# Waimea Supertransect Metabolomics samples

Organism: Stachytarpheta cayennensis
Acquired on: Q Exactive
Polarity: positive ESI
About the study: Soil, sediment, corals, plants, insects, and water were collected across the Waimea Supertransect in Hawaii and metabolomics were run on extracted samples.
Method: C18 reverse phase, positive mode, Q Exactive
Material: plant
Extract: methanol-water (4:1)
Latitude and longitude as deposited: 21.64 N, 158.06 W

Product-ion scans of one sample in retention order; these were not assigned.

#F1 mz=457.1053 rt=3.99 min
msms <- data.frame(mz = c(149.0599, 163.0368, 165.0912, 177.0541, 191.0322, 191.0702, 193.0490, 194.0546, 198.0291, 199.0364, 203.0679, 205.0472, 207.0273, 207.0653, 213.0528, 219.0262, 222.0506, 223.0575, 231.0625, 233.0417, 248.0655, 250.0445, 251.0522, 407.1105, 411.1432, 425.0795, 439.1381, 457.1041),
  intensity = c(36, 30, 19, 95, 31, 33, 27, 19, 33, 242, 36, 59, 18, 21, 27, 657, 21, 150, 491, 641, 24, 178, 1000, 21, 50, 18, 22, 442))

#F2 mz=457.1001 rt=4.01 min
msms <- data.frame(mz = c(149.0596, 175.0383, 177.0546, 191.0706, 198.0286, 199.0364, 202.0605, 203.0674, 205.0482, 213.0516, 219.0264, 223.0593, 230.0549, 231.0625, 233.0420, 248.0666, 249.0728, 250.0442, 251.0522, 277.0701, 313.0695, 375.0854, 379.1142, 407.1076, 411.1411, 421.1241, 425.0782, 439.1350),
  intensity = c(90, 18, 204, 100, 28, 432, 26, 73, 29, 80, 133, 40, 20, 1000, 161, 40, 27, 48, 220, 20, 22, 19, 38, 95, 135, 25, 17, 55))

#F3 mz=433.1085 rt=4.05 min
msms <- data.frame(mz = c(135.0447, 147.0439, 149.0241, 149.0602, 163.0395, 165.0552, 175.0388, 177.0546, 179.0705, 181.0501, 189.0558, 191.0346, 191.0706, 193.0496, 207.0651, 209.0436, 277.0510, 291.0681, 295.0616, 295.0955, 309.0778, 313.0729, 323.0569, 337.0714, 341.0652, 365.0642, 383.0754, 433.1101),
  intensity = c(101, 322, 64, 38, 55, 76, 618, 49, 43, 40, 37, 84, 63, 662, 1000, 133, 45, 44, 45, 52, 57, 46, 60, 65, 50, 44, 56, 98))

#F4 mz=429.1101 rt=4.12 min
msms <- data.frame(mz = c(147.0440, 159.0438, 161.0230, 165.0547, 173.0231, 175.0389, 189.0543, 191.0337, 191.0704, 193.0494, 203.0675, 204.0753, 205.0493, 207.0650, 223.0593, 261.0733, 291.0652, 301.0490, 319.0598, 335.0907, 347.0548, 351.0860, 361.0704, 379.0726, 379.1235, 383.1464, 397.0891, 411.1460),
  intensity = c(308, 86, 131, 87, 283, 638, 128, 384, 150, 618, 127, 107, 619, 1000, 175, 173, 99, 211, 216, 120, 86, 102, 214, 129, 133, 314, 139, 136))

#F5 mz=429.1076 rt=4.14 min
msms <- data.frame(mz = c(147.0439, 159.0439, 161.0232, 173.0231, 175.0389, 189.0544, 191.0336, 191.0702, 192.0390, 193.0492, 203.0677, 204.0759, 205.0492, 207.0649, 219.0645, 229.0469, 231.0621, 260.0650, 261.0730, 291.0638, 319.0603, 361.0697, 379.0788, 379.1203, 383.1463, 397.0882, 411.1440, 429.1134),
  intensity = c(178, 183, 197, 169, 266, 179, 230, 257, 319, 388, 313, 244, 529, 453, 145, 444, 151, 353, 1000, 147, 227, 135, 136, 293, 866, 266, 421, 524))

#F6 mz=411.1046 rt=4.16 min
msms <- data.frame(mz = c(133.0284, 145.0285, 159.0440, 161.0232, 165.0548, 173.0230, 187.0384, 189.0545, 191.0336, 193.0494, 205.0492, 206.0571, 207.0651, 233.0444, 235.0790, 247.0753, 263.0703, 273.0533, 275.0706, 291.0644, 301.0497, 319.0596, 323.0902, 335.0910, 347.0556, 351.0870, 361.0713, 379.0793),
  intensity = c(241, 288, 86, 930, 128, 364, 65, 97, 95, 1000, 445, 65, 68, 131, 62, 67, 102, 67, 57, 151, 106, 191, 66, 107, 123, 122, 84, 214))

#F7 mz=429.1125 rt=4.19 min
msms <- data.frame(mz = c(159.0441, 161.0233, 173.0234, 175.0388, 187.0392, 189.0546, 191.0338, 191.0702, 193.0496, 205.0494, 207.0648, 219.0636, 223.0591, 263.0693, 291.0657, 309.0761, 319.0606, 333.0753, 337.0703, 347.0548, 351.0854, 361.0697, 365.0645, 379.0757, 379.1169, 383.1464, 397.0897, 411.1482),
  intensity = c(207, 251, 292, 392, 158, 590, 536, 427, 577, 1000, 555, 358, 279, 241, 432, 158, 487, 174, 222, 296, 440, 163, 165, 558, 197, 439, 281, 237))

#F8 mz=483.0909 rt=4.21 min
msms <- data.frame(mz = c(75.9545, 143.0851, 147.1156, 199.1471, 207.0633, 213.0157, 217.1583, 219.0637, 221.0058, 229.0460, 231.0265, 231.0617, 235.1687, 245.0418, 276.0588, 277.0681, 285.0706, 407.1054, 419.0697, 439.1306, 451.0945, 483.0845),
  intensity = c(25, 26, 40, 57, 36, 38, 273, 31, 28, 37, 421, 176, 154, 243, 60, 151, 78, 29, 39, 62, 52, 1000))

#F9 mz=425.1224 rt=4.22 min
msms <- data.frame(mz = c(90.9773, 187.0371, 202.0612, 205.0497, 216.0749, 217.0467, 218.0552, 219.0627, 220.9348, 229.0477, 231.0276, 231.0625, 233.0439, 247.0587, 273.0542, 305.0772, 333.0418, 333.0764, 349.1050, 361.0326, 361.0721, 363.1228, 375.0845, 381.1301, 393.0972, 397.1255, 407.1098, 425.1209),
  intensity = c(47, 96, 54, 63, 57, 36, 56, 676, 36, 31, 34, 25, 85, 25, 31, 26, 41, 97, 54, 28, 31, 33, 57, 107, 177, 40, 78, 1000))

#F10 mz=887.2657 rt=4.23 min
msms <- data.frame(mz = c(113.9940, 130.1717, 197.0206, 198.0289, 199.0366, 229.0467, 231.0628, 373.0673, 377.1007, 405.0935, 409.1255, 423.1047, 437.1197, 439.1247, 455.1317, 778.4557),
  intensity = c(61, 48, 69, 139, 190, 557, 171, 78, 85, 328, 305, 77, 920, 60, 1000, 55))

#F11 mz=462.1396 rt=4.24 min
msms <- data.frame(mz = c(147.0439, 161.0233, 165.0546, 175.0388, 189.0188, 193.0495, 205.0491, 207.0290, 207.0650, 209.0443, 221.0439, 223.0590, 289.0494, 291.0648, 307.0604, 317.0439, 319.0597, 323.0910, 333.0751, 335.0549, 345.0366, 349.0698, 351.0854, 363.0493, 367.0797, 377.0663, 395.0749, 409.0924),
  intensity = c(179, 211, 165, 422, 116, 675, 212, 390, 1000, 168, 496, 194, 162, 127, 115, 699, 297, 118, 207, 484, 124, 219, 405, 118, 143, 154, 158, 172))

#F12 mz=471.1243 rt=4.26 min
msms <- data.frame(mz = c(124.1201, 177.0549, 191.0699, 199.0365, 203.0695, 205.0492, 207.0647, 223.0969, 231.0625, 233.0421, 263.0523, 265.0673, 293.8219, 309.2036, 411.1036, 439.0952, 453.1051, 471.1220),
  intensity = c(48, 81, 103, 295, 52, 54, 52, 82, 517, 124, 738, 128, 49, 181, 197, 203, 141, 1000))

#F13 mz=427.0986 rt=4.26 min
msms <- data.frame(mz = c(133.0284, 147.0440, 161.0232, 165.0546, 173.0230, 175.0389, 189.0181, 189.0542, 191.0337, 193.0495, 203.0677, 205.0492, 207.0288, 207.0649, 221.0443, 223.0597, 247.0564, 263.0703, 289.0485, 317.0445, 323.0903, 335.0542, 349.0697, 351.0869, 367.0806, 377.0601, 395.0713, 409.1271),
  intensity = c(208, 305, 879, 216, 82, 551, 905, 65, 70, 1000, 80, 332, 598, 654, 756, 150, 110, 75, 89, 115, 73, 80, 71, 75, 155, 124, 100, 68))

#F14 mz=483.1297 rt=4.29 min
msms <- data.frame(mz = c(157.1020, 199.1489, 217.0499, 217.1586, 225.0167, 231.0273, 231.0630, 235.1703, 244.0331, 245.0420, 257.0435, 271.0579, 272.0674, 276.0606, 277.0688, 342.0691, 352.0526, 389.1009, 401.0637, 405.0930, 407.1093, 419.0728, 433.0904, 437.1227, 439.1360, 451.1003, 465.1150, 483.1310),
  intensity = c(38, 54, 73, 286, 41, 112, 190, 102, 62, 64, 80, 46, 67, 44, 49, 46, 47, 56, 77, 38, 206, 39, 192, 109, 818, 264, 100, 1000))

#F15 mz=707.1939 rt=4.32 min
msms <- data.frame(mz = c(124.9037, 171.0418, 191.0714, 198.0286, 201.0523, 202.0599, 228.0396, 229.0469, 230.0546, 230.0750, 231.0636, 240.0654, 243.0271, 244.0352, 245.0419, 245.0630, 247.0599, 248.0653, 260.0654, 261.0749, 423.1045, 433.0890, 464.1100, 481.1096, 657.1549, 689.1818, 707.1949),
  intensity = c(23, 60, 25, 466, 225, 429, 42, 585, 437, 30, 36, 20, 74, 112, 244, 24, 24, 1000, 508, 63, 38, 51, 38, 60, 71, 77, 129))

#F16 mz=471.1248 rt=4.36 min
msms <- data.frame(mz = c(98.0607, 105.0703, 114.9863, 116.0708, 124.1202, 177.0551, 191.0699, 199.0371, 204.0630, 205.0480, 207.0648, 210.0214, 223.0953, 224.0914, 231.0628, 233.0418, 237.0740, 264.0604, 265.0681, 265.0943, 279.3390, 439.0971, 453.2009, 456.7550, 471.1230),
  intensity = c(38, 44, 21, 31, 24, 57, 36, 64, 24, 53, 103, 23, 23, 59, 127, 1000, 42, 50, 567, 40, 21, 126, 44, 22, 437))

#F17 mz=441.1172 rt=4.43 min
msms <- data.frame(mz = c(91.0548, 119.0491, 135.0804, 147.0439, 148.0518, 149.0599, 163.0756, 165.0546, 175.0388, 179.0701, 193.0495, 203.0337, 207.0650, 217.0471, 221.0441, 233.0599, 234.0497, 235.0595, 261.0522, 289.0495, 317.0448, 321.0757, 331.0610, 345.0407, 349.0689, 377.0645, 409.0906, 441.1135),
  intensity = c(25, 49, 118, 369, 53, 38, 25, 101, 694, 189, 573, 458, 743, 132, 27, 34, 34, 1000, 47, 39, 76, 31, 22, 58, 47, 86, 98, 227))

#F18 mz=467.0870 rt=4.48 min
msms <- data.frame(mz = c(175.0727, 199.0363, 203.0677, 207.0649, 213.0519, 217.0464, 217.0830, 228.0390, 229.0467, 231.0270, 231.0622, 235.0943, 244.0341, 245.0416, 245.0781, 259.0576, 260.0651, 261.0370, 261.0732, 263.0886, 303.0627, 331.1854, 403.0777, 421.0885, 435.1069, 439.0977, 449.0852, 467.0938),
  intensity = c(28, 21, 125, 5, 5, 12, 5, 7, 26, 23, 48, 10, 16, 8, 9, 25, 5, 6, 10, 106, 5, 9, 7, 8, 38, 8, 16, 1000))

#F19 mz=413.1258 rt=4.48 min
msms <- data.frame(mz = c(119.0492, 147.0440, 159.0441, 161.0600, 173.0232, 175.0390, 177.0544, 189.0546, 190.0623, 191.0340, 191.0701, 193.0496, 203.0701, 204.0774, 205.0493, 207.0652, 247.0751, 275.0691, 293.0806, 303.0645, 307.0958, 321.0745, 331.0595, 335.0905, 363.0860, 381.0966, 395.1129, 413.1231),
  intensity = c(67, 138, 287, 73, 127, 356, 75, 571, 152, 165, 672, 257, 316, 108, 1000, 398, 108, 190, 137, 294, 76, 150, 187, 175, 384, 185, 236, 211))

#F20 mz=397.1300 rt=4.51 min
msms <- data.frame(mz = c(131.0495, 145.0284, 147.0439, 159.0439, 165.0545, 175.0387, 177.0547, 179.0708, 189.0545, 190.0623, 191.0702, 191.0926, 192.0972, 193.0494, 207.0650, 231.0800, 259.0754, 277.0862, 287.0700, 291.1004, 305.0808, 319.0957, 333.0746, 337.1068, 347.0911, 351.1227, 365.1011, 397.1277),
  intensity = c(54, 42, 214, 401, 49, 461, 66, 44, 237, 121, 1000, 99, 110, 430, 900, 49, 64, 85, 64, 141, 92, 300, 44, 116, 139, 83, 234, 115))

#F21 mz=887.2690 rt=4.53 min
msms <- data.frame(mz = c(173.0428, 199.0367, 203.0682, 224.9974, 231.0269, 231.0626, 231.0845, 238.8838, 249.0726, 273.1164, 435.1052, 453.1152, 457.1469),
  intensity = c(32, 249, 48, 34, 132, 776, 46, 32, 360, 35, 74, 1000, 203))

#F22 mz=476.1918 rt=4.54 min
msms <- data.frame(mz = c(147.0439, 165.0546, 175.0389, 179.0697, 191.0697, 193.0495, 203.0336, 205.0495, 207.0651, 317.0445, 349.0703, 363.0871, 377.0646, 381.0963, 395.0746, 435.1049),
  intensity = c(78, 27, 247, 16, 14, 247, 12, 50, 1000, 10, 16, 23, 18, 11, 12, 57))

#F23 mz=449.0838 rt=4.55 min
msms <- data.frame(mz = c(91.0545, 147.0441, 148.0472, 165.0550, 166.0580, 175.0388, 176.0422, 179.0707, 180.0732, 193.0494, 194.0528, 207.0651, 208.0685, 229.0473, 243.0261, 244.0342, 250.0947, 266.0897, 308.0991, 322.0796, 324.1326, 336.0948, 340.1253, 354.1057, 364.0872, 386.1318, 405.0938, 449.0847),
  intensity = c(13, 140, 88, 37, 29, 360, 276, 18, 13, 302, 274, 1000, 965, 36, 584, 13, 15, 15, 45, 15, 12, 19, 12, 50, 43, 39, 197, 114))

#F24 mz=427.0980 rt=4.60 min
msms <- data.frame(mz = c(133.0284, 147.0441, 161.0232, 165.0544, 175.0387, 189.0180, 189.0548, 190.0624, 191.0699, 193.0494, 205.0493, 207.0288, 207.0648, 221.0439, 261.0542, 279.0653, 289.0490, 311.0912, 317.0444, 321.0756, 335.0544, 345.0385, 349.0703, 351.0832, 363.0891, 367.0804, 377.0643, 395.0717),
  intensity = c(349, 109, 1000, 120, 239, 345, 94, 203, 133, 888, 376, 363, 494, 406, 144, 147, 182, 85, 205, 129, 131, 128, 236, 93, 103, 297, 230, 209))

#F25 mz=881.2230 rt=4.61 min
msms <- data.frame(mz = c(137.9618, 149.0587, 168.8699, 175.0398, 177.0551, 188.0451, 191.0702, 202.0599, 203.0676, 207.0660, 209.0810, 215.0317, 245.0423, 246.0500, 365.1339, 375.0868, 377.0993, 407.1097, 409.1254, 419.0715, 421.0880, 435.3170, 449.5350, 451.0999, 452.1017, 453.1151, 526.7273, 787.6393),
  intensity = c(24, 26, 22, 25, 38, 27, 40, 343, 26, 73, 47, 62, 41, 99, 37, 22, 187, 122, 564, 59, 126, 23, 22, 300, 36, 1000, 23, 27))

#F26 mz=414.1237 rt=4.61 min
msms <- data.frame(mz = c(91.0548, 119.0494, 147.0441, 148.0474, 165.0546, 166.0579, 175.0390, 176.0424, 189.0551, 190.0587, 190.0863, 191.0700, 193.0497, 194.0531, 205.0494, 206.0551, 207.0653, 208.0686, 248.0782, 276.0732, 303.0653, 304.0682, 332.0640, 336.0947, 364.0896, 382.0986, 396.1125, 414.1226),
  intensity = c(37, 37, 280, 194, 80, 48, 469, 405, 36, 64, 32, 56, 363, 357, 39, 81, 1000, 957, 35, 83, 39, 131, 56, 54, 219, 46, 33, 38))

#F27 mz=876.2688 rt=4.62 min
msms <- data.frame(mz = c(147.0440, 175.0388, 180.8934, 193.0498, 205.0489, 207.0651, 225.0616, 280.7715, 303.2054, 767.3581),
  intensity = c(52, 169, 41, 160, 71, 1000, 38, 50, 43, 47))

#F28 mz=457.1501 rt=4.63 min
msms <- data.frame(mz = c(149.0600, 163.0389, 171.0413, 173.0232, 173.0575, 177.0545, 191.0342, 191.0702, 199.0365, 203.0348, 203.0677, 205.0494, 206.0566, 207.0625, 213.0521, 231.0627, 235.0599, 249.0732, 277.0486, 305.0453, 309.0758, 337.0712, 457.1459),
  intensity = c(18, 39, 10, 28, 12, 36, 40, 14, 468, 22, 85, 130, 11, 12, 96, 1000, 10, 471, 18, 18, 19, 29, 43))

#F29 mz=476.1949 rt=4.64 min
msms <- data.frame(mz = c(119.0491, 147.0438, 165.0544, 175.0389, 179.0706, 193.0494, 205.0497, 207.0651, 225.0757, 229.0465, 335.2568, 349.0700, 363.0864, 377.0648, 435.1035),
  intensity = c(12, 104, 36, 259, 13, 217, 26, 1000, 14, 17, 10, 12, 25, 18, 22))

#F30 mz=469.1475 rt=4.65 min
msms <- data.frame(mz = c(197.0212, 198.0285, 199.0365, 202.0598, 203.0673, 213.0516, 217.0830, 229.0471, 230.0549, 231.0626, 239.1078, 243.0632, 244.0704, 245.0779, 261.0718, 359.0889, 363.1195, 373.0682, 377.0995, 387.0837, 391.1147, 395.1466, 405.0941, 409.1257, 419.1098, 423.1405, 437.1210, 451.1365),
  intensity = c(94, 520, 355, 140, 80, 185, 134, 267, 113, 454, 123, 77, 174, 390, 158, 89, 94, 99, 93, 97, 719, 314, 279, 303, 669, 448, 844, 1000))

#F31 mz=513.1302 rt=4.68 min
msms <- data.frame(mz = c(93.0851, 93.9175, 101.0713, 225.0159, 229.0483, 231.0271, 231.0615, 243.0267, 244.0338, 245.0784, 257.0417, 261.0735, 261.0996, 271.0579, 272.0663, 275.0524, 276.0600, 290.0765, 393.1333, 419.1102, 425.1580, 437.1206, 449.0865, 451.1396, 469.1449, 481.1096, 495.1262, 513.1364),
  intensity = c(18, 15, 219, 34, 36, 52, 94, 23, 142, 24, 125, 248, 22, 17, 50, 422, 33, 17, 38, 35, 21, 44, 22, 41, 30, 187, 138, 1000))

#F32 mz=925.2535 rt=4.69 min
msms <- data.frame(mz = c(229.0470, 231.0272, 231.0632, 243.0262, 244.0343, 245.0780, 257.0421, 261.0730, 272.0643, 275.0522, 391.1154, 425.1562, 437.1230, 451.1346, 481.1092, 495.1243, 513.1364),
  intensity = c(327, 13, 18, 11, 24, 13, 28, 84, 19, 162, 60, 12, 14, 16, 49, 54, 1000))

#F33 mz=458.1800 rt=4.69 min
msms <- data.frame(mz = c(75.8859, 81.0706, 81.9816, 115.0865, 123.1170, 140.0142, 147.0441, 165.0557, 175.0387, 179.0855, 193.0491, 193.1005, 207.0650, 221.0963, 231.0623, 232.0657, 249.0930, 259.0746, 263.9701, 277.0855, 281.1198, 291.1007, 295.0966, 305.8827, 307.0965, 309.1115, 335.0898, 337.1066),
  intensity = c(15, 18, 16, 23, 39, 14, 57, 17, 183, 29, 113, 21, 356, 107, 33, 35, 127, 31, 18, 112, 18, 21, 22, 16, 18, 682, 28, 1000))

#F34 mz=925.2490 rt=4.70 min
msms <- data.frame(mz = c(229.0468, 231.0275, 231.0631, 243.0270, 244.0330, 257.0422, 261.0732, 272.0661, 275.0525, 391.1149, 393.1327, 425.1593, 437.1212, 469.1469, 481.1107, 495.1267, 513.1364),
  intensity = c(303, 20, 27, 12, 33, 36, 90, 26, 181, 58, 16, 14, 17, 19, 47, 52, 1000))

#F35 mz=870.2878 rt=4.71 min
msms <- data.frame(mz = c(171.0416, 177.0548, 199.0364, 200.0397, 203.0677, 204.0710, 207.0656, 213.0526, 214.0555, 229.0469, 230.0503, 231.0625, 232.0659, 232.0877, 247.0571, 248.0609, 249.0729, 250.0763, 309.1122, 337.1077, 391.1138, 392.1184, 396.1801, 435.1045, 457.1466, 458.1494, 497.4883, 506.5957),
  intensity = c(54, 18, 315, 74, 143, 32, 16, 48, 24, 877, 270, 731, 244, 17, 78, 28, 1000, 372, 11, 38, 130, 105, 10, 14, 266, 275, 11, 11))

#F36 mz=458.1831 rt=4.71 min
msms <- data.frame(mz = c(81.0703, 123.1175, 147.0445, 171.0424, 172.0454, 175.0391, 177.0554, 179.0857, 193.0492, 199.0362, 200.0399, 203.0674, 204.0713, 207.0650, 213.0519, 214.0564, 221.0954, 231.0624, 232.0660, 247.0586, 248.0622, 249.0723, 250.0764, 259.0758, 277.0858, 309.1117, 337.1066, 363.0864),
  intensity = c(29, 68, 48, 66, 35, 144, 41, 30, 112, 439, 345, 197, 163, 358, 90, 74, 85, 758, 693, 65, 62, 1000, 953, 25, 100, 647, 882, 48))

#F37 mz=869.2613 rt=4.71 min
msms <- data.frame(mz = c(171.0416, 199.0364, 203.0677, 213.0523, 229.0469, 231.0625, 247.0574, 249.0730, 391.1148, 435.1033, 457.1463),
  intensity = c(42, 288, 123, 45, 842, 699, 81, 1000, 178, 14, 382))

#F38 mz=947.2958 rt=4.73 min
msms <- data.frame(mz = c(152.8743, 199.0354, 231.0619, 249.0729, 261.0737, 275.0527, 327.8877, 333.3871, 457.1459, 495.1256, 513.1361, 781.4129),
  intensity = c(39, 61, 249, 208, 69, 174, 43, 52, 107, 61, 1000, 52))

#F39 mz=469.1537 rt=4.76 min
msms <- data.frame(mz = c(197.0207, 198.0285, 199.0363, 201.0521, 202.0601, 211.0363, 213.0517, 217.0832, 229.0469, 230.0549, 231.0625, 232.0699, 245.0782, 247.0569, 262.0807, 276.0757, 345.0721, 373.0676, 377.0988, 391.1149, 395.1458, 405.0938, 409.1257, 419.1104, 423.1417, 437.1201, 451.1368, 469.1528),
  intensity = c(259, 140, 120, 12, 25, 17, 28, 19, 1000, 14, 376, 15, 57, 22, 113, 14, 18, 153, 60, 58, 28, 167, 26, 41, 28, 219, 79, 28))

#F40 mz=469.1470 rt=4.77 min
msms <- data.frame(mz = c(197.0207, 198.0285, 199.0364, 201.0525, 202.0596, 211.0369, 213.0521, 229.0468, 230.0549, 231.0625, 262.0810, 276.0757, 345.0731, 349.1053, 373.0677, 377.0984, 387.0835, 391.1146, 395.1458, 405.0937, 409.1263, 419.1095, 423.1411, 437.1201, 451.1355),
  intensity = c(238, 128, 103, 11, 16, 19, 19, 1000, 14, 236, 49, 17, 21, 10, 146, 48, 10, 54, 25, 178, 18, 45, 23, 235, 77))

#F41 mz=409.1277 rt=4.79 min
msms <- data.frame(mz = c(202.0599, 203.0677, 226.0613, 241.0481, 253.0474, 254.0540, 257.0784, 261.0540, 273.0890, 286.0820, 289.0500, 317.0448, 321.0744, 332.0467, 333.1092, 337.1403, 345.0383, 349.0705, 349.1082, 365.1358, 377.0624, 377.1041, 381.1304, 391.1151, 395.0782, 401.7594, 409.1265),
  intensity = c(155, 225, 68, 40, 64, 55, 53, 83, 51, 94, 112, 81, 38, 42, 154, 132, 74, 89, 63, 127, 110, 176, 312, 36, 38, 40, 1000))

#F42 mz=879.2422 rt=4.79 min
msms <- data.frame(mz = c(91.9472, 125.9864, 125.9955, 229.0469, 230.0499, 261.0731, 391.1147, 435.1031, 467.0880, 630.0839),
  intensity = c(13, 14, 13, 1000, 14, 660, 274, 36, 255, 19))

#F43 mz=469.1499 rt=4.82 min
msms <- data.frame(mz = c(84.9675, 134.9816, 137.1330, 191.0698, 197.0208, 198.0287, 199.0358, 213.0520, 229.0469, 230.0542, 231.0273, 231.0627, 245.0772, 247.0559, 262.0819, 339.0693, 342.9810, 373.0677, 377.0998, 391.1132, 405.0936, 409.1274, 419.1104, 423.1431, 437.1235, 451.1340),
  intensity = c(19, 33, 21, 28, 235, 124, 103, 31, 1000, 34, 37, 259, 39, 26, 59, 23, 25, 137, 81, 67, 228, 29, 36, 41, 254, 84))

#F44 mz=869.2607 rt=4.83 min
msms <- data.frame(mz = c(92.8809, 97.0498, 101.0973, 105.9182, 121.9064, 161.7983, 199.0365, 203.0677, 213.0525, 229.0458, 231.0626, 249.0731, 359.7094, 391.1144, 435.1030, 566.3907, 702.7406),
  intensity = c(22, 28, 20, 25, 26, 24, 346, 53, 81, 176, 1000, 495, 25, 59, 35, 30, 30))

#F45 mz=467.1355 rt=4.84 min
msms <- data.frame(mz = c(191.0707, 198.0285, 199.0368, 201.0530, 215.0322, 216.0764, 217.0496, 229.0470, 231.0631, 245.0787, 257.0429, 259.0580, 260.0653, 261.0728, 269.0781, 313.0681, 347.1255, 377.1000, 379.1509, 391.1149, 403.0772, 405.1313, 407.1094, 421.0897, 423.1411, 435.1046, 439.1368, 467.1300),
  intensity = c(44, 122, 49, 47, 52, 85, 57, 455, 118, 72, 81, 100, 65, 311, 39, 93, 59, 102, 689, 599, 86, 48, 45, 73, 637, 1000, 62, 567))

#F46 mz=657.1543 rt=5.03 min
msms <- data.frame(mz = c(76.0347, 147.0440, 149.0595, 150.0635, 161.0235, 175.0381, 193.0490, 194.0536, 202.0601, 205.0507, 207.0650, 208.0682, 217.0482, 221.0427, 222.0466, 229.0471, 231.0634, 241.0459, 245.0415, 246.0502, 378.0691, 407.1090, 410.0960, 451.1010, 464.2777, 657.1619),
  intensity = c(55, 63, 620, 218, 105, 104, 301, 151, 140, 72, 262, 131, 85, 143, 98, 80, 157, 74, 1000, 256, 68, 114, 134, 295, 61, 161))

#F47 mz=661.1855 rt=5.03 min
msms <- data.frame(mz = c(143.0467, 162.0411, 191.0691, 202.0596, 218.0551, 229.0469, 231.0630, 243.0277, 244.0344, 245.0416, 247.0587, 260.0652, 261.0718, 318.1482, 423.1042, 467.1295, 661.1801),
  intensity = c(49, 36, 49, 213, 75, 873, 75, 38, 113, 472, 45, 1000, 70, 38, 87, 58, 138))

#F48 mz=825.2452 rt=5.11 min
msms <- data.frame(mz = c(147.0442, 149.0593, 165.0548, 175.0389, 191.0854, 193.0494, 205.0496, 207.0650, 219.0809, 247.0754, 249.0922, 275.0697, 277.0855, 279.1025, 293.0793, 303.0651, 307.0960, 309.1104, 321.0763, 323.1284, 331.0595, 335.0499, 335.0910, 353.1016, 363.0860, 367.1169, 381.0966, 395.1121),
  intensity = c(78, 12, 35, 192, 22, 194, 21, 760, 37, 62, 16, 287, 29, 26, 27, 283, 191, 18, 21, 26, 330, 25, 783, 50, 1000, 151, 370, 25))

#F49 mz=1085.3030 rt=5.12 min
msms <- data.frame(mz = c(82.8922, 83.0433, 83.0489, 129.9789, 166.9186, 172.9935, 199.0376, 207.0651, 227.0338, 228.0391, 229.0468, 231.0629, 264.2227, 389.1013, 390.1059, 435.1039, 467.1310, 553.1810, 565.1505, 597.1722, 641.1598, 647.4800, 938.6066, 979.6473),
  intensity = c(48, 41, 41, 61, 51, 58, 101, 120, 65, 215, 880, 200, 59, 109, 567, 677, 185, 95, 59, 1000, 104, 61, 64, 62))

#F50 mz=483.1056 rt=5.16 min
msms <- data.frame(mz = c(173.0205, 188.0438, 189.0534, 216.0392, 234.0494, 248.0653, 249.0735, 395.1099, 411.1397, 415.0341, 455.1300),
  intensity = c(79, 269, 60, 379, 47, 225, 59, 559, 44, 43, 1000))

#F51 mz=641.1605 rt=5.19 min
msms <- data.frame(mz = c(147.0441, 199.0374, 205.0499, 207.0650, 208.0685, 227.0311, 228.0391, 229.0473, 231.0626, 266.0893, 293.0806, 325.1071, 326.1105, 333.1096, 335.0888, 349.1028, 353.1018, 354.1058, 363.1206, 385.1283, 386.1308, 391.1137, 403.0788, 407.1088, 433.0866, 435.1046, 436.1125, 597.1711),
  intensity = c(94, 149, 113, 69, 69, 70, 95, 209, 246, 62, 60, 102, 58, 69, 160, 91, 74, 120, 106, 58, 88, 236, 59, 119, 76, 1000, 407, 71))
